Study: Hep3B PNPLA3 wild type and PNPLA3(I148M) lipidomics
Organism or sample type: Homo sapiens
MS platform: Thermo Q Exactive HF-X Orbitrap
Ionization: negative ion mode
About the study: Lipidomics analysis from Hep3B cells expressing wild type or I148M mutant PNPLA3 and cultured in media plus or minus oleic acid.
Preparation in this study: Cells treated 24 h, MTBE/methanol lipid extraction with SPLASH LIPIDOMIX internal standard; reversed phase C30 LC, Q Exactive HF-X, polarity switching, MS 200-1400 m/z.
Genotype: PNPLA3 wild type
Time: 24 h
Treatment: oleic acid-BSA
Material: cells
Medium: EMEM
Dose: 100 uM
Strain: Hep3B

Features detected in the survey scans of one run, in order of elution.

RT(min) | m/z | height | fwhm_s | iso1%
19.39 | 336.942 | 3.5e4 | 10 | -
19.39 | 298.957 | 3.5e4 | 7 | -
19.41 | 248.887 | 1.1e5 | 21 | -
19.41 | 504.937 | 1.1e5 | 7 | -
19.41 | 374.906 | 6.9e4 | 9 | -
19.41 | 624.868 | 4.4e4 | 11 | -
19.41 | 848.773 | 4.4e4 | 4 | -
19.41 | 556.881 | 4.2e4 | 11 | -
19.41 | 672.860 | 3.7e4 | 12 | -
19.42 | 249.030 | 9.0e4 | 21 | -
19.42 | 656.885 | 8.0e4 | 12 | -
19.42 | 822.757 | 5.2e4 | 5 | -
19.44 | 248.932 | 4.5e4 | 12 | -
19.44 | 248.993 | 3.9e4 | 9 | -
19.46 | 1466.012 | 5.5e4 | 6 | 91
19.47 | 539.505 | 4.0e4 | 37 | -
19.48 | 1592.376 | 5.8e4 | 5 | 103
19.50 | 1375.964 | 1.3e5 | 12 | 79
19.50 | 1013.827 | 4.2e4 | 32 | -
19.50 | 975.908 | 3.6e4 | 4 | -
19.51 | 995.876 | 1.9e5 | 6 | 70
19.51 | 229.905 | 5.4e4 | 17 | -
19.51 | 659.454 | 3.8e4 | 9 | -
19.53 | 716.616 | 4.3e4 | 115 | -
19.53 | 1559.942 | 4.1e4 | 13 | 96
19.53 | 288.140 | 3.9e4 | 42 | -
19.54 | 639.593 | 1.1e5 | 62 | -
19.54 | 1404.990 | 9.0e4 | 12 | -
19.54 | 1585.950 | 8.0e4 | 9 | 85
19.54 | 514.454 | 4.8e4 | 23 | -
19.54 | 1653.941 | 4.1e4 | 10 | 76
19.56 | 555.498 | 3.4e5 | 91 | 44
19.56 | 293.176 | 3.1e5 | 186 | 21
19.56 | 528.470 | 1.6e5 | 74 | -
19.56 | 611.562 | 1.6e5 | 90 | -
19.56 | 713.495 | 1.2e5 | 11 | 43
19.56 | 541.484 | 1.0e5 | 38 | -
19.56 | 1491.950 | 4.7e4 | 13 | -
19.56 | 329.233 | 4.3e4 | 12 | -
19.57 | 1478.006 | 2.9e5 | 14 | -
19.57 | 579.572 | 1.8e5 | 86 | -
19.57 | 1517.964 | 1.3e5 | 12 | 86
19.57 | 1612.971 | 5.7e4 | 18 | -
19.57 | 315.254 | 5.3e4 | 13 | -
19.57 | 705.713 | 3.8e4 | 14 | -
19.59 | 1544.982 | 1.0e5 | 12 | -
19.59 | 727.506 | 6.0e4 | 12 | -
19.59 | 482.336 | 4.3e4 | 70 | -
19.59 | 570.518 | 4.2e4 | 11 | -
19.59 | 486.423 | 3.9e4 | 64 | -
19.59 | 214.474 | 3.6e4 | 8 | -
19.60 | 713.997 | 1.1e5 | 13 | -
19.60 | 513.451 | 9.7e4 | 68 | -
19.60 | 605.588 | 3.8e4 | 24 | -
19.60 | 269.212 | 3.5e4 | 97 | -
19.62 | 584.533 | 1.1e5 | 74 | -
19.63 | 212.910 | 3.0e5 | 156 | -
19.63 | 221.878 | 6.7e4 | 36 | -
19.63 | 1611.965 | 5.8e4 | 15 | -
19.63 | 290.866 | 4.7e4 | 26 | -
19.63 | 542.486 | 4.2e4 | 52 | -
19.63 | 287.866 | 3.7e4 | 11 | -
19.65 | 726.503 | 1.7e5 | 12 | 99
19.65 | 485.000 | 1.2e5 | 297 | -
19.65 | 1543.981 | 1.2e5 | 12 | -
19.65 | 219.878 | 1.1e5 | 42 | -
19.65 | 224.880 | 9.5e4 | 18 | -
19.65 | 227.092 | 5.7e4 | 103 | -
19.65 | 229.937 | 4.1e4 | 13 | -
19.65 | 255.929 | 3.7e4 | 8 | -
19.65 | 302.831 | 3.5e4 | 22 | -
19.65 | 384.950 | 3.5e4 | 10 | -
19.66 | 248.885 | 1.9e5 | 8 | -
19.66 | 216.879 | 9.5e4 | 22 | -
19.66 | 207.088 | 6.0e4 | 85 | -
19.66 | 229.144 | 5.6e4 | 6 | -
19.66 | 1545.987 | 5.4e4 | 9 | -
19.66 | 371.901 | 4.6e4 | 35 | -
19.67 | 848.772 | 1.6e5 | 5 | 44
19.67 | 400.909 | 1.5e5 | 21 | -
19.67 | 430.069 | 1.0e5 | 39 | -
19.67 | 218.878 | 6.2e4 | 33 | -
19.67 | 265.148 | 5.8e4 | 11 | -
19.67 | 240.928 | 5.0e4 | 10 | -
19.67 | 298.957 | 4.0e4 | 16 | -
19.67 | 275.077 | 3.9e4 | 55 | -
19.67 | 440.889 | 3.5e4 | 29 | -
19.69 | 286.027 | 2.4e5 | 35 | -
19.69 | 396.968 | 5.7e4 | 18 | -
19.69 | 876.803 | 5.0e4 | 4 | -
19.69 | 265.951 | 4.7e4 | 35 | -
19.69 | 372.902 | 4.5e4 | 20 | -
19.69 | 291.034 | 4.5e4 | 11 | -
19.69 | 210.969 | 3.8e4 | 64 | -
19.69 | 358.048 | 3.5e4 | 7 | -
19.71 | 222.878 | 1.6e5 | 39 | -
19.71 | 238.932 | 1.4e5 | 34 | -
19.71 | 250.109 | 1.1e5 | 10 | -
19.71 | 247.820 | 9.9e4 | 22 | -
19.71 | 1482.031 | 6.4e4 | 12 | -
19.71 | 373.050 | 5.0e4 | 18 | -
19.71 | 227.967 | 4.8e4 | 5 | -
19.71 | 464.955 | 4.7e4 | 21 | -
19.71 | 249.971 | 4.3e4 | 31 | -
19.71 | 462.880 | 4.3e4 | 16 | -
19.71 | 472.917 | 4.2e4 | 18 | -
19.71 | 328.998 | 3.6e4 | 13 | -
19.72 | 266.932 | 4.9e4 | 13 | -
19.72 | 376.904 | 4.8e4 | 16 | -
19.74 | 249.036 | 1.9e5 | 7 | -
19.74 | 1442.010 | 1.8e5 | 11 | 84
19.74 | 248.891 | 1.8e5 | 9 | -
19.74 | 304.914 | 9.9e4 | 13 | -
19.74 | 356.144 | 6.4e4 | 13 | -
19.74 | 297.059 | 5.5e4 | 35 | -
19.74 | 413.143 | 4.9e4 | 7 | -
19.75 | 446.906 | 2.0e5 | 32 | -
19.75 | 204.970 | 1.8e5 | 34 | -
19.75 | 402.985 | 1.3e5 | 21 | -
19.75 | 1415.994 | 1.0e5 | 11 | 75
19.75 | 949.751 | 6.9e4 | 6 | -
19.75 | 296.893 | 4.7e4 | 33 | -
19.75 | 587.471 | 4.4e4 | 30 | -
19.75 | 532.943 | 4.0e4 | 14 | -
19.76 | 306.919 | 1.6e5 | 20 | -
19.76 | 334.997 | 1.6e5 | 32 | -
19.76 | 514.893 | 1.4e5 | 18 | -
19.76 | 435.894 | 5.1e4 | 39 | -
19.76 | 394.892 | 4.6e4 | 23 | -
19.76 | 1463.991 | 4.6e4 | 9 | -
19.78 | 430.929 | 5.8e4 | 24 | -
19.78 | 714.624 | 3.6e4 | 27 | -
19.80 | 332.922 | 1.6e5 | 33 | -
19.80 | 536.884 | 1.5e5 | 15 | -
19.80 | 1294.126 | 1.2e5 | 5 | 69
19.80 | 367.961 | 5.9e4 | 16 | -
19.80 | 300.902 | 5.2e4 | 32 | -
19.80 | 606.948 | 5.0e4 | 28 | -
19.80 | 695.655 | 4.6e4 | 30 | -
19.80 | 436.877 | 4.4e4 | 19 | -
19.80 | 498.917 | 4.0e4 | 9 | 67
19.80 | 748.619 | 3.9e4 | 27 | -
19.80 | 460.118 | 3.8e4 | 7 | -
19.80 | 322.893 | 3.6e4 | 14 | -
19.81 | 538.960 | 8.5e4 | 20 | -
19.81 | 333.938 | 7.9e4 | 19 | -
19.81 | 248.928 | 6.1e4 | 19 | -
19.81 | 1468.025 | 5.4e4 | 13 | 79
19.81 | 401.925 | 4.9e4 | 13 | -
19.81 | 581.138 | 4.2e4 | 84 | -
19.81 | 530.867 | 3.8e4 | 11 | -
19.81 | 352.988 | 3.6e4 | 12 | -
19.82 | 504.937 | 1.9e5 | 12 | -
19.82 | 374.907 | 1.2e5 | 21 | -
19.82 | 468.897 | 1.1e5 | 16 | -
19.82 | 656.885 | 8.7e4 | 8 | -
19.82 | 582.881 | 7.6e4 | 13 | -
19.82 | 386.940 | 5.2e4 | 19 | -
19.82 | 510.881 | 4.9e4 | 17 | -
19.82 | 469.913 | 4.5e4 | 6 | -
19.82 | 488.894 | 4.3e4 | 14 | -
19.84 | 442.894 | 8.2e4 | 17 | -
19.84 | 556.881 | 6.7e4 | 12 | -
19.84 | 443.062 | 5.1e4 | 19 | -
19.84 | 673.481 | 4.4e4 | 23 | -
19.84 | 650.869 | 4.2e4 | 5 | -
19.84 | 674.935 | 4.1e4 | 5 | -
19.84 | 457.078 | 3.9e4 | 13 | -
19.84 | 624.868 | 3.8e4 | 8 | -
19.85 | 588.898 | 1.3e5 | 9 | -
19.85 | 859.588 | 4.1e4 | 4 | 86
19.85 | 604.872 | 4.0e4 | 13 | -
19.85 | 540.905 | 3.7e4 | 6 | -
19.87 | 797.602 | 9.6e4 | 8 | -
19.87 | 470.972 | 8.9e4 | 21 | -
19.87 | 814.601 | 8.8e4 | 8 | -
19.87 | 763.605 | 4.0e4 | 4 | -
19.89 | 229.905 | 4.4e4 | 25 | -
19.91 | 594.592 | 7.5e4 | 92 | -
19.93 | 1478.008 | 2.7e5 | 12 | -
19.93 | 1403.995 | 2.5e5 | 11 | 78
19.93 | 248.887 | 2.3e5 | 15 | -
19.93 | 248.993 | 6.0e4 | 19 | -
19.93 | 650.654 | 5.9e4 | 20 | -
19.93 | 299.259 | 4.3e4 | 27 | -
19.93 | 328.980 | 4.1e4 | 21 | -
19.93 | 1456.923 | 3.6e4 | 11 | -
19.93 | 328.904 | 3.6e4 | 7 | -
19.93 | 287.866 | 3.5e4 | 14 | -
19.94 | 975.766 | 3.4e5 | 5 | 68
19.94 | 727.511 | 1.4e5 | 6 | 58
19.94 | 248.936 | 7.7e4 | 4 | -
19.94 | 328.998 | 5.8e4 | 7 | -
19.94 | 714.503 | 5.3e4 | 9 | 68
19.94 | 429.151 | 3.9e4 | 10 | -
19.94 | 1548.003 | 3.8e4 | 13 | -
19.94 | 212.965 | 3.8e4 | 23 | -
19.94 | 248.713 | 3.6e4 | 8 | -
19.96 | 949.750 | 1.1e5 | 3 | -
19.96 | 214.471 | 8.9e4 | 30 | -
